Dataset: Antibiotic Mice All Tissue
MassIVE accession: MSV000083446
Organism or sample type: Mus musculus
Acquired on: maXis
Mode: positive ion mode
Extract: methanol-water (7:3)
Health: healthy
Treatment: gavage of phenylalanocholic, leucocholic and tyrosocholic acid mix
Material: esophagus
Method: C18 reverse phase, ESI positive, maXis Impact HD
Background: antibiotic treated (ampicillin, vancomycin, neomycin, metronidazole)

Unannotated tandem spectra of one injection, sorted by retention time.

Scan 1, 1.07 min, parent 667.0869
**intense (above 40% of base peak)** 622.0316
**moderate (10-40%)** 112.0511 623.0455
**faint (below 10%)** 540.0011 558.0744

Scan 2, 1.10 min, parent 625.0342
**intense (above 40% of base peak)** 622.0297
**moderate (10-40%)** 540.0062 623.0331
**faint (below 10%)** 393.9689 475.9930 477.9882 558.0173

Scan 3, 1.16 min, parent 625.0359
**intense (above 40% of base peak)** 622.0276
**moderate (10-40%)** 540.0070 623.0303
**faint (below 10%)** 477.9859

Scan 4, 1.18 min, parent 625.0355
**intense (above 40% of base peak)** 622.0290
**moderate (10-40%)** 540.0084 623.0328
**faint (below 10%)** 477.9873

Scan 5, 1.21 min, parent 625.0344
**intense (above 40% of base peak)** 622.0290
**moderate (10-40%)** 540.0034 623.0327
**faint (below 10%)** 393.9688 477.9896 558.0172

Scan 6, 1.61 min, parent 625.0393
**intense (above 40% of base peak)** 622.0288
**moderate (10-40%)** 540.0062 623.0330
**faint (below 10%)** 477.9893 558.0169

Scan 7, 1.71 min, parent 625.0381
**intense (above 40% of base peak)** 622.0290
**moderate (10-40%)** 540.0054 623.0323
**faint (below 10%)** 477.9882 558.0182

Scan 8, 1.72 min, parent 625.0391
**intense (above 40% of base peak)** 622.0283
**moderate (10-40%)** 540.0053 623.0298
**faint (below 10%)** 477.9893 558.0139

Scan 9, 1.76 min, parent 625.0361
**intense (above 40% of base peak)** 622.0298
**moderate (10-40%)** 540.0089 623.0334
**faint (below 10%)** 477.9874 558.0134

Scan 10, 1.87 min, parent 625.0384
**intense (above 40% of base peak)** 622.0297
**moderate (10-40%)** 540.0042 623.0334
**faint (below 10%)** 393.9730 455.9881 477.9894 558.0169

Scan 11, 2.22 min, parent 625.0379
**intense (above 40% of base peak)** 622.0293
**moderate (10-40%)** 540.0074 623.0313
**faint (below 10%)** 393.9710 477.9899 558.0155

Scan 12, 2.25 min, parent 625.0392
**intense (above 40% of base peak)** 622.0292
**moderate (10-40%)** 540.0066 623.0330
**faint (below 10%)** 477.9898 558.0180

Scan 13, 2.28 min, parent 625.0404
**intense (above 40% of base peak)** 622.0284
**moderate (10-40%)** 540.0044 623.0323
**faint (below 10%)** 477.9892 558.0159

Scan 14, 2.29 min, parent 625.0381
**intense (above 40% of base peak)** 622.0303
**moderate (10-40%)** 540.0073 623.0331
**faint (below 10%)** 477.9906 558.0175

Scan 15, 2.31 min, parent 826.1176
**intense (above 40% of base peak)** 188.0714 622.0312
**moderate (10-40%)** 205.0941 623.0328
**faint (below 10%)** 147.0505 159.0923 189.0744 206.1017

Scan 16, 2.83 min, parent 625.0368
**intense (above 40% of base peak)** 622.0296
**moderate (10-40%)** 540.0062 623.0341
**faint (below 10%)** 477.9908 558.0223

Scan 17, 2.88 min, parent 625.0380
**intense (above 40% of base peak)** 622.0286
**moderate (10-40%)** 540.0087 623.0302
**faint (below 10%)** 393.9720 415.9745 455.9893 477.9871 558.0201

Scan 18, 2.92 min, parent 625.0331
**intense (above 40% of base peak)** 622.0309
**moderate (10-40%)** 540.0063 623.0331
**faint (below 10%)** 477.9896 558.0165

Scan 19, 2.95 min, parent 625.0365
**intense (above 40% of base peak)** 622.0304
**moderate (10-40%)** 540.0087 623.0311
**faint (below 10%)** 393.9712 477.9891 558.0182

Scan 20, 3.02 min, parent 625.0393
**intense (above 40% of base peak)** 622.0287
**moderate (10-40%)** 540.0085 623.0315
**faint (below 10%)** 477.9929 558.0201

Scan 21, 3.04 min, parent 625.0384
**intense (above 40% of base peak)** 622.0291
**moderate (10-40%)** 540.0068 623.0315
**faint (below 10%)** 455.9865 477.9909 558.0196

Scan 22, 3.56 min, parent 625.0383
**intense (above 40% of base peak)** 622.0293
**moderate (10-40%)** 540.0063 623.0329
**faint (below 10%)** 477.9914 558.0173

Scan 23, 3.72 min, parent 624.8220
**intense (above 40% of base peak)** 622.0294
**moderate (10-40%)** 540.0073 623.0323
**faint (below 10%)** 477.9887 558.0156

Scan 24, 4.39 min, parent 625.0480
**intense (above 40% of base peak)** 622.0307
**moderate (10-40%)** 540.0078 623.0316
**faint (below 10%)** 477.9877 558.0193

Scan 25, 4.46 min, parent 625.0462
**intense (above 40% of base peak)** 622.0293
**moderate (10-40%)** 540.0050 623.0323
**faint (below 10%)** 477.9899 541.0082

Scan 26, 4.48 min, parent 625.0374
**intense (above 40% of base peak)** 622.0280
**moderate (10-40%)** 540.0065 623.0312
**faint (below 10%)** 475.9900 477.9883 558.0168

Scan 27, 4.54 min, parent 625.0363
**intense (above 40% of base peak)** 622.0289
**moderate (10-40%)** 540.0065 623.0330
**faint (below 10%)** 477.9903 558.0139

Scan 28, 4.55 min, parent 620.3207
**intense (above 40% of base peak)** 540.0070
**moderate (10-40%)** 393.9714 413.9758 415.9734 455.9848 475.9981 477.9878 558.0176
**faint (below 10%)** 331.9544 541.0051

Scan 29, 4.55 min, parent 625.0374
**intense (above 40% of base peak)** 622.0294
**moderate (10-40%)** 540.0068 623.0322
**faint (below 10%)** 477.9935

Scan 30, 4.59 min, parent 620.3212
**intense (above 40% of base peak)** 540.0044
**moderate (10-40%)** 331.9524 393.9719 413.9764 415.9727 455.9866 475.9939 477.9895 541.0128 558.0146

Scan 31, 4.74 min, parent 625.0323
**intense (above 40% of base peak)** 622.0285
**moderate (10-40%)** 540.0054 623.0342
**faint (below 10%)** 393.9690 477.9899 558.0129

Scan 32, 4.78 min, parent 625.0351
**intense (above 40% of base peak)** 622.0309
**moderate (10-40%)** 540.0062 623.0344
**faint (below 10%)** 393.9737 477.9863 541.0085 558.0209

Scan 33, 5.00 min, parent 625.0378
**intense (above 40% of base peak)** 622.0296
**moderate (10-40%)** 540.0082 623.0327
**faint (below 10%)** 393.9684 477.9880 558.0164

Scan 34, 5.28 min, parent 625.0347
**intense (above 40% of base peak)** 622.0291
**moderate (10-40%)** 540.0042 623.0331
**faint (below 10%)** 477.9879 558.0193

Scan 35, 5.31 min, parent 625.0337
**intense (above 40% of base peak)** 622.0300
**moderate (10-40%)** 540.0067 623.0312
**faint (below 10%)** 415.9725 477.9912 558.0194

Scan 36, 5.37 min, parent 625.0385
**intense (above 40% of base peak)** 622.0284
**moderate (10-40%)** 540.0055 623.0316
**faint (below 10%)** 475.9942 477.9903 541.0116 558.0177

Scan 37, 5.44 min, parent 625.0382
**intense (above 40% of base peak)** 622.0294
**moderate (10-40%)** 540.0038 623.0334
**faint (below 10%)** 475.9928 477.9915 558.0159

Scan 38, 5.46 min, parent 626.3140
**intense (above 40% of base peak)** 623.0305 624.0422
**moderate (10-40%)** 186.9595
**faint (below 10%)** 478.0089 478.9901 479.9958 540.9979 559.0137 622.0208 622.9452

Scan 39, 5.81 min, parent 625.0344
**intense (above 40% of base peak)** 622.0294
**moderate (10-40%)** 540.0067 623.0338
**faint (below 10%)** 477.9901 558.0164

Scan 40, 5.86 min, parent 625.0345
**intense (above 40% of base peak)** 622.0283
**moderate (10-40%)** 540.0036 623.0324
**faint (below 10%)** 475.9906 477.9932 558.0178

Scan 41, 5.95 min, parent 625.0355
**intense (above 40% of base peak)** 622.0296
**moderate (10-40%)** 540.0085 623.0335
**faint (below 10%)** 477.9890 541.0093 558.0154

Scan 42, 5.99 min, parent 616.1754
**intense (above 40% of base peak)** 616.1758
**moderate (10-40%)** 557.1596 558.1660
**faint (below 10%)** 437.1909 498.1541 543.1509 556.1797 557.0615 559.1699 614.1796

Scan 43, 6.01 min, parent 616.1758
**intense (above 40% of base peak)** 557.1640 616.1750
**moderate (10-40%)** 558.1643
**faint (below 10%)** 498.1502 555.1668 559.1721 614.1852

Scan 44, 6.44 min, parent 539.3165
**intense (above 40% of base peak)** 104.1067 483.2473
**moderate (10-40%)** 184.0753 337.2769 502.3274
**faint (below 10%)** 338.2724 473.2006 483.1816 484.2468 503.3195

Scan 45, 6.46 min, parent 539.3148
**intense (above 40% of base peak)** 104.1058 483.2482
**moderate (10-40%)** 146.9813 184.0738 502.3270
**faint (below 10%)** 177.0067 337.2820 352.9460 484.2598 503.3280

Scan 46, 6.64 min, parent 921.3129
**intense (above 40% of base peak)** 282.2799
**moderate (10-40%)** 283.2817 300.2854
**faint (below 10%)** 252.2709 266.2437

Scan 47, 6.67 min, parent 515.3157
**intense (above 40% of base peak)** 104.1063 459.2482
**moderate (10-40%)** 146.9817 313.2725 478.3296
**faint (below 10%)** 105.1121 240.0997 460.2488 478.2643 479.3355

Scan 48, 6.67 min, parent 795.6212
**intense (above 40% of base peak)** 184.0732 496.3397
**moderate (10-40%)** 104.1048 459.2505 497.3446
**faint (below 10%)** 185.0777 186.0753 518.3328 519.3272 652.5431

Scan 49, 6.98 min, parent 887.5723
**intense (above 40% of base peak)** 341.3044 627.5323
**moderate (10-40%)** 104.1086 177.1648 184.0708 201.1265 203.1799 341.2667 342.3053 628.5415

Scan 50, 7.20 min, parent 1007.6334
**intense (above 40% of base peak)** 482.3252
**moderate (10-40%)** 341.3043 342.3041 464.3172 483.3228 526.2907 526.3193
**faint (below 10%)** 421.2794 527.3092

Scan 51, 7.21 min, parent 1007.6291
**intense (above 40% of base peak)** 341.3034 482.3231
**moderate (10-40%)** 464.3128 483.3348 526.3027
**faint (below 10%)** 184.0735 342.3015 422.2717 484.3305 527.3048

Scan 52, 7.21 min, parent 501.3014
**intense (above 40% of base peak)** 461.2630
**moderate (10-40%)** 341.3017
**faint (below 10%)** 462.2691

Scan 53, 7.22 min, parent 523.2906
**intense (above 40% of base peak)** 184.0728 341.3044
**moderate (10-40%)** 155.0098 421.2711
**faint (below 10%)** 173.0211 267.2667 342.3078 354.3047

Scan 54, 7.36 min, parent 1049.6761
**intense (above 40% of base peak)** 524.3704
**moderate (10-40%)** 104.1064 525.3747 1047.7378
**faint (below 10%)** 184.0746 526.3671

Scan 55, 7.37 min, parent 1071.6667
**intense (above 40% of base peak)** 104.1063 546.3530
**moderate (10-40%)** 524.3758 547.3546 1069.7158
**faint (below 10%)** 184.0750 487.2827 525.3805 548.2960 548.3619

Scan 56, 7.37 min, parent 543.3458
**intense (above 40% of base peak)** 104.1055 487.2797
**moderate (10-40%)** 146.9798 184.0716 341.3021 506.3672
**faint (below 10%)** 162.9492 240.1030 459.2143 488.2806

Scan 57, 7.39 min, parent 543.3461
**intense (above 40% of base peak)** 104.1058 487.2799
**moderate (10-40%)** 477.2270 487.2358 488.2733 534.2599
**faint (below 10%)** 86.0855 184.0730 270.9887 506.3709

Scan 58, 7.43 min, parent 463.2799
**intense (above 40% of base peak)** 294.3144
**moderate (10-40%)** 98.9792 155.0121 312.3334
**faint (below 10%)** 93.0651 104.1045 136.9980 337.2679 392.2823

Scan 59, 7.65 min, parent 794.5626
**intense (above 40% of base peak)** 184.0737
**moderate (10-40%)** 651.5200 652.5378 653.5371
**faint (below 10%)** 104.1077 172.0727 186.0755 247.2452 293.9780 718.4139

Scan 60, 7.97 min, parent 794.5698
**intense (above 40% of base peak)** 184.0723
**moderate (10-40%)** 185.0758 186.0770 651.5377 652.5546 653.5437
**faint (below 10%)** 109.0988 121.1015 146.9821 202.1244

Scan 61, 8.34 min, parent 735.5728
**intense (above 40% of base peak)** 184.0726 379.2818
**moderate (10-40%)** 380.2839
**faint (below 10%)** 185.0753

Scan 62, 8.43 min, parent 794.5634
**intense (above 40% of base peak)** 184.0730
**moderate (10-40%)** 185.0761 606.5564
**faint (below 10%)** 95.0842 186.0809 341.3022 651.5314 652.5320 654.5709

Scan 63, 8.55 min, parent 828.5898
**intense (above 40% of base peak)** 184.0730
**moderate (10-40%)** 146.9823 309.2768 646.5034
**faint (below 10%)** 86.0996 207.9435 283.9873 306.9756 645.4924 828.5797

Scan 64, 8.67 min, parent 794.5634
**intense (above 40% of base peak)** 184.0724
**moderate (10-40%)** 185.0764 651.5505
**faint (below 10%)** 146.9781 267.2719 352.2758 605.5433 606.5446 652.5312 653.5403

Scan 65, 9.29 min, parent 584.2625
**intense (above 40% of base peak)** 299.1415
**moderate (10-40%)** 286.1307 300.1396 584.2610
**faint (below 10%)** 199.0881 213.0972 227.1152 287.1270 329.9664 558.0132

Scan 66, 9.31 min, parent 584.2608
**intense (above 40% of base peak)** 299.1382
**moderate (10-40%)** 286.1310 300.1408
**faint (below 10%)** 104.1084 227.1186 557.9995

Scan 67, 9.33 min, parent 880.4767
**intense (above 40% of base peak)** 305.9787
**moderate (10-40%)** 268.0018 283.9969 306.9541 306.9843 307.9794 563.2549 575.4945 880.4680
**faint (below 10%)** 269.0049

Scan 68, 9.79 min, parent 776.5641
**intense (above 40% of base peak)** 184.0720
**moderate (10-40%)** 385.2727 386.2534
**faint (below 10%)** 81.0623 145.1043 146.9839 187.1414 390.2711 597.4897 774.6199

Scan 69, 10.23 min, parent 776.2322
**intense (above 40% of base peak)** 299.0595 355.0689 359.0278 371.1037
**moderate (10-40%)** 184.0694 223.0608 285.0059 356.0681 429.0864 445.1206

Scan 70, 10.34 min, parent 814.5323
**intense (above 40% of base peak)** 184.0724
**moderate (10-40%)** 164.0091 185.0770 482.3295
**faint (below 10%)** 152.1548 264.2637 385.2487 518.4208 627.5261 674.5109

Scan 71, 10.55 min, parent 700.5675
**intense (above 40% of base peak)** 264.2693
**moderate (10-40%)** 265.2712 282.2789 337.2753
**faint (below 10%)** 184.0784 252.2706 253.2723 520.5255 523.5150 683.5673

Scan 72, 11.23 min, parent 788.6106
**intense (above 40% of base peak)** 184.0725
**moderate (10-40%)** 164.0091 185.0771
**faint (below 10%)** 120.9668 124.0819 627.5628 651.5341

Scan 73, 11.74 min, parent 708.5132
**intense (above 40% of base peak)** 495.2684 551.3251 552.3362 607.3922 663.4527
**moderate (10-40%)** 222.8802 439.2039 496.2712 608.3959 664.4484

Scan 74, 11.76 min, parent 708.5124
**intense (above 40% of base peak)** 495.2652 551.3268 607.3906 663.4493
**moderate (10-40%)** 439.2036 496.2666 552.3281 608.3968 664.4567
**faint (below 10%)** 184.0741

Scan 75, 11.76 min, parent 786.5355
**intense (above 40% of base peak)** 124.0860 184.0723
**moderate (10-40%)** 125.0902 551.3296 607.3887
**faint (below 10%)** 164.0088 185.0757 552.3453 663.4396 664.4608

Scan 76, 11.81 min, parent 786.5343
**intense (above 40% of base peak)** 124.0868
**moderate (10-40%)** 184.0734 551.3301 607.3929
**faint (below 10%)** 125.0875 495.2583 552.3377 608.3914 663.4510 664.4536

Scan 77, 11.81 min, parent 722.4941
**intense (above 40% of base peak)** 495.2643 551.3260 607.3854 608.3903 663.4595 685.4380
**moderate (10-40%)** 496.2670 552.3350 664.4491 685.3684

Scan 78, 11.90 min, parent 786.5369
**intense (above 40% of base peak)** 184.0734
**moderate (10-40%)** 124.0870 663.4516
**faint (below 10%)** 109.1028 184.0434 222.8753 433.9995 551.3294 607.4064 727.9238

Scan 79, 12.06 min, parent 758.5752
**intense (above 40% of base peak)** 184.0719
**moderate (10-40%)** 560.4919 561.5035 562.5052
**faint (below 10%)** 138.9026 140.9018 146.9816 160.9445 265.2698 520.5059

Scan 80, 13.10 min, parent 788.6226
**intense (above 40% of base peak)** 184.0711
**moderate (10-40%)** 164.0057 185.0755 222.8860 650.5204
**faint (below 10%)** 120.9693 164.9200 184.0426 649.5153 651.5244

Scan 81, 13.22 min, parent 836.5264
**intense (above 40% of base peak)** 184.0729
**moderate (10-40%)** 146.9807 651.5419
**faint (below 10%)** 158.9616 203.1806 207.9991 311.2329 652.5562 780.5511 834.5363

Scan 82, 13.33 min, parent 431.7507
**intense (above 40% of base peak)** 163.0147 184.0723 189.0066
**moderate (10-40%)** 86.0959 124.9997 181.0255 185.0772 191.0357 215.0116 419.2561

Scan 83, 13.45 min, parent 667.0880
**intense (above 40% of base peak)** 622.0283
**moderate (10-40%)** 540.0042 623.0336
**faint (below 10%)** 558.0219
